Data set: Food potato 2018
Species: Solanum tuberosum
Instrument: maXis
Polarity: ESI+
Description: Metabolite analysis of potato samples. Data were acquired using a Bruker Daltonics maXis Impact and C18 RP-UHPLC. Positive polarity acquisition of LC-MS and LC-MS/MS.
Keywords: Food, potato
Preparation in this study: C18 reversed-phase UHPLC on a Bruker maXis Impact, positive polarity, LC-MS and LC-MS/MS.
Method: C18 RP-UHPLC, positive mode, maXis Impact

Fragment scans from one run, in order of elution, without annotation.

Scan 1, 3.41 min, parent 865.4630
5-30%: 147.0427, 147.0730, 185.1615, 246.1394, 317.0605, 326.1656, 414.1915, 456.2752, 502.2904, 570.3132, 725.4544, 736.3854, 759.3904, 759.8986, 792.4318, 792.9334. >30%: 129.0997, 865.4651.

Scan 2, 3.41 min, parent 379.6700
<5%: 136.0728, 173.1148, 218.1363. 5-30%: 84.0431, 86.0949, 102.0532, 104.0507, 121.0808, 129.0996, 176.1153, 219.1446, 231.1209, 247.1304, 258.0942, 275.1202, 279.1650. >30%: 110.0693, 120.0782.

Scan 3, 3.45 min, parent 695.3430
5-30%: 130.0474, 185.0527, 202.0782, 211.1398, 246.1404, 276.1664, 327.1696, 491.2517, 502.2895, 590.3195. >30%: 129.0996, 147.0737, 183.1461, 230.0732, 326.1657, 327.1247, 580.8087, 581.3107.

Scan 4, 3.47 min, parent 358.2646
<5%: 99.0432, 103.0520, 110.0705, 129.1020, 132.0994, 145.0244, 145.0457. 5-30%: 87.0967, 120.0775, 143.0919, 159.0614, 200.1806, 202.1030, 216.1196, 227.1725, 245.1818. >30%: 86.0953, 199.1783.

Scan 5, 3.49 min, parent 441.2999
<5%: 72.0800, 117.0714, 230.1535, 326.2383. 5-30%: 86.0953, 186.1647, 214.1588, 229.1507. >30%: 116.0684, 185.1614, 213.1559.

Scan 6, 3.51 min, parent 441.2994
<5%: 72.0805, 117.0716, 230.1532, 326.2375. 5-30%: 86.0950, 186.1645, 214.1585, 229.1505. >30%: 116.0684, 185.1615, 213.1558.

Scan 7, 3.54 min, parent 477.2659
<5%: 132.0981, 172.1125, 207.0964, 245.1278, 317.0588. 5-30%: 86.0947, 101.0689, 104.0501, 113.0679, 120.0784, 129.1009, 158.0970, 206.0991, 217.1330, 245.1819. >30%: 157.0942, 205.0967, 233.0911.

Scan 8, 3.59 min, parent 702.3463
5-30%: 130.0468, 185.0513, 202.0783, 211.1392, 246.1394, 276.1653, 327.1670, 502.2872, 555.2286, 588.8177. >30%: 129.0991, 147.0728, 183.1451, 230.0720, 326.1641, 327.1230, 587.8141, 588.3167.

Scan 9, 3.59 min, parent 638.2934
<5%: 123.0407, 129.0993, 165.0508, 221.1233, 310.2062. 5-30%: 223.1109, 236.1220, 294.1827, 458.2330, 472.2775, 476.2538. >30%: 222.1075, 293.1795, 456.2399, 457.2354, 474.2494, 475.2521, 638.2935.

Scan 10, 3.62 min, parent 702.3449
5-30%: 130.0466, 187.1385, 211.1382, 233.1221, 276.1642, 327.1666, 363.1816, 398.6963, 555.2299. >30%: 129.0990, 147.0723, 183.1437, 230.0718, 326.1636, 327.1225, 344.1522, 587.8118, 588.3135.

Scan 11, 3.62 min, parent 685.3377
<5%: 200.1340, 228.1276, 459.2497, 504.2664. 5-30%: 86.0950, 129.0984, 199.1743, 227.1695, 233.0857, 250.1134, 261.0807, 279.1086, 295.1580, 346.1674, 392.1901. >30%: 136.0718, 278.1065, 391.1873.

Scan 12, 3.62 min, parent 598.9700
5-30%: 130.0475, 136.0714, 147.1093, 185.1611, 186.0823, 187.1368, 198.0821, 246.1748, 299.1260, 317.1354, 326.1649. >30%: 86.0942, 120.0776, 129.0987, 131.0779, 159.0857, 216.0929, 276.1634.

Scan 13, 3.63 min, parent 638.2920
5-30%: 140.0670, 185.0875, 186.0843, 195.0724, 216.0915, 276.1634, 293.1787, 410.1566, 457.2344, 638.2955. >30%: 86.0947, 129.0988, 159.0853, 222.1068, 396.2216, 396.7209, 456.2396, 474.2487.

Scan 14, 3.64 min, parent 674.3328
5-30%: 129.0621, 129.0988, 143.1139, 171.1082, 197.1228, 230.0712, 299.1648, 343.1542, 434.2302. >30%: 86.0944, 130.0463, 136.0722, 147.0724, 200.0981, 260.1537, 263.1323, 271.1696, 360.1823.

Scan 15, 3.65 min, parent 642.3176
5-30%: 84.0788, 120.0781, 130.0456, 136.0712, 147.0734, 157.1298, 187.1030, 215.0957, 276.1638, 298.2043, 325.0990, 326.1639, 385.2433, 491.2482, 590.3159. >30%: 86.0954, 129.0992, 185.1237.

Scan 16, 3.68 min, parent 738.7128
5-30%: 129.0992, 157.0943, 169.1304, 183.1449, 197.1241, 211.1400, 274.0981, 300.1130, 371.1498, 425.2315, 454.1834, 462.2581, 472.1945, 473.2817, 704.0251, 704.3589, 738.7144. >30%: 472.2784.

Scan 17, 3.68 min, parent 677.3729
5-30%: 86.0953, 261.1182, 528.2700. >30%: 136.0731, 141.0992, 147.0409, 169.0934, 215.1341, 233.1241, 293.0957, 332.1537, 344.1526, 362.1627, 415.1893, 433.1992, 518.2859, 546.2812, 677.3741.

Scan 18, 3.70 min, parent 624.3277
<5%: 183.1458, 213.1554, 571.3160. 5-30%: 86.0951, 120.0782, 129.0997, 166.0830, 185.1615, 187.1038, 207.1084, 253.1138, 326.1657, 358.1662, 448.2399, 448.7414, 539.9960, 570.3143. >30%: 622.0173.

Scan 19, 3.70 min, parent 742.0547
5-30%: 86.0954, 129.1001, 157.0939, 169.1305, 183.1452, 197.1255, 211.1401, 300.1131, 371.1494, 425.2323, 454.1856, 472.1968, 473.2816, 704.0254, 704.3631, 704.6954, 742.0530. >30%: 472.2793.

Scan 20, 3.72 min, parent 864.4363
5-30%: 110.0691, 199.1045, 326.1645, 326.2390, 385.2488, 556.3110, 563.2123, 702.8277, 758.8644, 759.3708, 799.3920, 864.4344. >30%: 185.1619, 213.1553, 227.0990, 701.8214, 702.3218, 758.3635.

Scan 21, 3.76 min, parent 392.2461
<5%: 129.0976. 5-30%: 87.0972, 110.0678, 121.0775, 166.0807, 227.1718, 233.1615, 279.1627. >30%: 86.0950, 120.0778, 199.1771.

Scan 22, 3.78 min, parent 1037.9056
5-30%: 110.0699, 120.0776, 130.0629, 159.0891, 175.1048, 250.0969, 320.1306, 435.2180, 436.1572, 1018.8945, 1019.1457, 1033.4038, 1033.6503, 1033.8984. >30%: 221.0995, 249.0939, 435.1553, 1037.9022.

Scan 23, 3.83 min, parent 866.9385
5-30%: 120.0786, 129.0996, 260.1024, 326.1672, 356.1876, 374.1985, 494.2000, 570.3162, 593.2662, 739.3337, 744.3719, 744.8744, 793.9039, 794.4041. >30%: 130.0478, 147.0740, 246.1412, 866.9375.

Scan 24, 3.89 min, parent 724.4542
<5%: 120.0787, 129.1007, 136.0731, 199.1058, 227.0999. >30%: 724.4541.

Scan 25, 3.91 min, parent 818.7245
5-30%: 86.0958, 130.0627, 169.1314, 189.0835, 189.1220, 197.1225, 249.1583, 296.1201, 320.1300. >30%: 120.0796, 129.1003, 136.0737, 159.0905, 183.1474, 221.0996, 226.1514, 249.0956, 435.1566.

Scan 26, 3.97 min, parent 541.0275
5-30%: 143.1163, 174.0553, 197.1265, 246.1051, 246.1793, 535.7780. >30%: 84.0795, 86.0948, 104.0513, 110.0697, 120.0791, 129.0999, 146.0612, 147.1101, 169.0582, 186.0846, 228.0930, 299.1669.

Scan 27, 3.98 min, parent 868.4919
<5%: 253.1910. >30%: 866.4777, 868.4926.

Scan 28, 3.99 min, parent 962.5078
5-30%: 138.0527, 441.2637, 504.2398, 514.2274, 532.2366, 603.3047, 613.2930, 732.3456, 814.4026, 831.4218, 845.4257. >30%: 328.1801, 401.1980, 631.3006, 714.3370, 813.4075, 868.4932, 962.5079.

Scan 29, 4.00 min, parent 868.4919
5-30%: 866.4763. >30%: 868.4928.

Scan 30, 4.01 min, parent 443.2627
<5%: 129.0525, 400.3422. 5-30%: 85.0275. >30%: 398.3359, 399.3388.

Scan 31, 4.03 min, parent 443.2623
<5%: 129.0521, 400.3431. 5-30%: 85.0272, 399.3386. >30%: 398.3354.

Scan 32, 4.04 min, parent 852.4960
<5%: 850.4805. >30%: 852.4984.

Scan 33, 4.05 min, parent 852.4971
<5%: 850.4807. >30%: 852.4973.

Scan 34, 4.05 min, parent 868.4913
<5%: 866.4764. >30%: 868.4916.

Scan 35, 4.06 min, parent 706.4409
<5%: 263.1355. >30%: 706.4411.

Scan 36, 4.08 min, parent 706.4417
<5%: 120.0790, 129.0988, 136.0725, 263.1351, 704.4304. >30%: 706.4418.

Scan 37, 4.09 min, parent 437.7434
<5%: 71.0490, 98.0954, 109.0989, 147.0652, 165.1606, 183.1707, 400.3421. 5-30%: 85.0279, 111.0427, 129.0530, 437.7453. >30%: 398.3356, 399.3387.

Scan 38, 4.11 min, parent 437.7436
<5%: 84.0790, 120.0825, 163.1456, 165.1593, 217.1315. 5-30%: 85.0276, 109.0995, 129.0513, 129.0992, 183.1701, 189.1606, 207.1722, 399.3394, 400.3468, 437.7453. >30%: 398.3362.

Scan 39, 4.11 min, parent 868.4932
<5%: 129.1010, 865.4584, 866.4773. >30%: 868.4937.

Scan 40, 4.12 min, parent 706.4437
<5%: 72.0804, 84.0796, 86.0963, 130.0600, 187.1072, 199.1090, 201.1213, 229.1189, 235.1036, 264.1344, 326.1645, 469.2197. 5-30%: 120.0791, 129.0993, 136.0731, 263.1351. >30%: 704.4278, 706.4429.

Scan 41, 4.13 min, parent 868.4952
>30%: 868.4948.

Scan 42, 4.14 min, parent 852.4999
<5%: 116.0681, 850.4865. >30%: 852.4999.

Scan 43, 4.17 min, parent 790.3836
5-30%: 120.0795, 129.1003, 338.1798, 422.1971, 510.2710, 528.2370, 601.7750, 651.3010, 658.3110. >30%: 173.1265, 217.1300, 245.1256, 265.1516, 344.1924, 509.2690, 707.8446, 708.3457, 790.3824.

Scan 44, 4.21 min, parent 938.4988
<5%: 398.3371, 895.5141, 896.5159, 935.4744, 935.9746, 936.4761. 5-30%: 894.5102. >30%: 938.4985.

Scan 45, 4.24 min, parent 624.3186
<5%: 129.1000, 173.1259, 245.1254, 393.9659, 475.9844, 477.9815, 558.0075. 5-30%: 539.9977. >30%: 622.0204.

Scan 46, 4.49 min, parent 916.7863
5-30%: 632.2714, 697.7905, 762.8097, 773.4503. >30%: 260.1945, 530.2256, 539.2320, 574.7505, 631.7696, 673.3797, 674.3816, 697.2875, 761.8127, 762.3091, 772.4455, 818.3486, 900.5010, 901.5065.

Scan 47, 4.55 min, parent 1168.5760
5-30%: 260.1935, 487.3167, 773.4500, 1113.6530, 1139.9961. >30%: 228.1311, 357.1729, 542.2487, 655.3339, 673.3772, 674.3817, 772.4453, 900.5009, 901.5051, 999.5698, 1000.5757, 1112.6505, 1168.5756.

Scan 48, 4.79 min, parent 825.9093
5-30%: 116.0688, 247.1248, 326.1657, 327.1987, 405.1714, 522.2480. >30%: 120.0791, 177.0994, 185.1621, 213.1570, 229.1152, 244.0893, 258.1049, 276.1307, 357.1715, 358.1326, 375.1828, 570.2804.

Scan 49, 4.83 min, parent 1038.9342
5-30%: 86.0943, 129.1005, 136.0734, 178.1018, 187.1426, 229.1493, 234.1429, 237.1199, 261.1214, 265.1148, 288.1306, 306.1402, 423.1932, 1038.9432. >30%: 116.0685, 120.0793, 177.0993, 205.0938.

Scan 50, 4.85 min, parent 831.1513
5-30%: 86.0951, 129.0990, 136.0746, 143.1160, 178.1007, 187.1396, 189.0851, 205.0940, 216.0990, 229.1501, 234.1406, 265.1180, 288.1312, 306.1379. >30%: 116.0689, 120.0789, 177.0995, 237.1203.

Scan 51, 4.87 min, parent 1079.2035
<5%: 70.0649, 1049.9323. 5-30%: 86.0955, 117.0714, 120.0788, 136.0738, 143.1162, 187.1415, 215.1370, 237.1214, 1048.9365, 1049.1882, 1049.4320, 1077.4485, 1079.2053. >30%: 116.0687, 229.1513, 1077.6984.

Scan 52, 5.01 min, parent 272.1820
5-30%: 95.0846, 107.0842, 109.1000, 111.0774, 125.0941, 135.0782, 137.0939, 139.0727, 153.0897, 167.1410, 175.1452, 191.1400, 193.1566, 196.1396, 255.1550. >30%: 149.1297, 151.1461, 195.1354.

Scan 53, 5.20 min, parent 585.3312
<5%: 176.0913, 245.0742, 558.0146. 5-30%: 115.0355, 123.1159, 129.0988, 159.0651, 202.1049, 217.1249, 242.1347, 298.1962, 324.2108, 371.2136, 372.2161. >30%: 216.1208, 585.3276.

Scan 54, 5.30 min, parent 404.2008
<5%: 81.0319, 83.0479, 85.0278, 91.0528, 99.0412, 103.0531, 120.0505, 267.1183. 5-30%: 93.0691, 106.0719, 111.0422, 119.0472, 122.0662, 129.0525, 147.0622. >30%: 105.0683, 121.0628.

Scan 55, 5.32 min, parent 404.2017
<5%: 69.0333, 83.0484, 85.0265, 91.0529, 94.0716, 99.0430, 103.0533, 267.1163. 5-30%: 93.0688, 106.0718, 111.0425, 119.0475, 122.0662, 129.0523, 147.0635. >30%: 105.0684, 121.0629.

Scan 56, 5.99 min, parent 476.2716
<5%: 184.0722. 5-30%: 307.2831, 335.2519. >30%: 306.2758.

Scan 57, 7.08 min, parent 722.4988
5-30%: 121.0644, 147.0785, 165.0884, 209.1125, 248.2064, 265.1611, 273.2217, 292.2331, 335.2527, 579.3283, 706.4651. >30%: 89.0597, 133.0843, 177.1101, 247.2028, 291.2281, 705.4765, 722.4961.

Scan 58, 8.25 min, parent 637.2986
<5%: 295.1056, 338.0254. 5-30%: 147.1154, 337.0220, 393.0850, 394.0879, 469.1149, 526.1802, 583.2468. >30%: 525.1776, 581.2401, 582.2430, 637.3021.

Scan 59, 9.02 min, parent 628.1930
5-30%: 149.0437, 224.0650, 266.9982, 281.0518, 286.0082, 300.0619, 341.0144, 357.0654, 360.0290, 371.1006, 373.0834. >30%: 223.0627, 225.0435, 285.0068, 299.0610, 355.0684, 356.0688, 359.0278.

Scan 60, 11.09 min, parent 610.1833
5-30%: 147.0637, 149.0456, 167.0564, 221.0832, 266.9955, 281.0491, 286.0116, 300.0633, 301.0622, 356.0725, 357.0696, 400.9818, 418.9948, 419.9913. >30%: 239.0947, 285.0089, 299.0609, 355.0695.

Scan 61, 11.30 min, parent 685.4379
>30%: 685.4327.
